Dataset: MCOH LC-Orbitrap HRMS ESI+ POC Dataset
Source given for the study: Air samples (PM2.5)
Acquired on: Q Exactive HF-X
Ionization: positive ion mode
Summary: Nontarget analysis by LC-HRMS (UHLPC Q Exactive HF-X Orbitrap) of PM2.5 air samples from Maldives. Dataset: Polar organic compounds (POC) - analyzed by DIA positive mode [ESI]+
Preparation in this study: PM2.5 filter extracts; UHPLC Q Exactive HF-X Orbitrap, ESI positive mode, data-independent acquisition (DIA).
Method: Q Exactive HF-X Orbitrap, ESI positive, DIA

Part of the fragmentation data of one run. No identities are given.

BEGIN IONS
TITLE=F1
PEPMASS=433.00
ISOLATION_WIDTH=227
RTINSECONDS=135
55.018 30
55.055 51
59.061 100
79.059 25
91.060 39
95.054 31
98.988 37
100.116 72
182.191 28
210.149 32
END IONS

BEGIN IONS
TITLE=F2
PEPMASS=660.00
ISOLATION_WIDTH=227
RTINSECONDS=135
59.061 43
72.081 23
83.093 23
91.063 45
100.116 55
111.044 19
136.062 20
164.921 20
182.191 100
237.079 33
END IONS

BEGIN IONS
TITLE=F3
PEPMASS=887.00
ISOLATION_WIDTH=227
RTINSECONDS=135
72.081 72
73.047 20
89.114 100
91.063 40
105.104 18
142.939 38
164.921 39
167.056 22
180.895 19
299.062 24
END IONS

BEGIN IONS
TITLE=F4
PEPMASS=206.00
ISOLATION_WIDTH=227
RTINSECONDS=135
53.039 51
55.018 68
55.055 97
81.052 100
83.093 81
85.035 63
95.054 49
95.065 59
100.116 92
182.190 69
END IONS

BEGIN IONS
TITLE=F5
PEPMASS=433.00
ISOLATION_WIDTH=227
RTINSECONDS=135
55.018 29
55.055 52
59.061 100
79.059 24
91.060 38
95.054 30
98.988 33
100.116 70
182.191 25
210.149 28
END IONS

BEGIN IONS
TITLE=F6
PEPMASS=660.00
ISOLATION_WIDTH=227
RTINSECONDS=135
59.061 47
72.081 22
73.047 21
83.093 19
89.114 23
91.063 41
100.116 55
136.062 20
182.191 100
237.080 39
END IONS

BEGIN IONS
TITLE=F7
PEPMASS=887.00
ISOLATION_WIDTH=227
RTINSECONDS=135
72.081 68
73.047 17
89.113 100
91.062 37
142.939 35
164.921 30
167.056 27
285.010 17
299.062 18
355.070 16
END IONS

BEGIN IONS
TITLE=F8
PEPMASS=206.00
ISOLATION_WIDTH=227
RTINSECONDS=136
53.039 52
55.018 61
55.055 83
81.052 100
83.093 89
85.035 57
95.054 50
95.065 60
100.116 91
182.190 84
END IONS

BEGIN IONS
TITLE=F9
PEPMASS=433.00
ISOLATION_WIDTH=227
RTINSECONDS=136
55.018 27
55.055 52
59.061 100
79.059 28
91.060 39
95.054 31
98.988 36
100.116 76
182.191 28
210.149 31
END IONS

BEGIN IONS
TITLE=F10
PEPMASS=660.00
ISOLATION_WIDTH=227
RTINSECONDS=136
59.061 41
72.081 18
73.047 16
83.093 19
89.113 18
91.059 17
91.063 29
100.116 44
182.191 100
237.079 27
END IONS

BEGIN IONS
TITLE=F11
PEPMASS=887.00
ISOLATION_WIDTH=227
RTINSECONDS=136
72.081 92
73.047 29
89.113 100
91.063 38
142.939 37
152.057 22
164.921 38
167.056 30
180.895 21
299.062 23
END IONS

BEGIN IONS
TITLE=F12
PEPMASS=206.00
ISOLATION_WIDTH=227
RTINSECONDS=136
53.039 49
55.018 74
55.055 100
59.061 48
81.052 98
83.093 86
85.035 55
95.065 63
100.116 90
182.191 82
END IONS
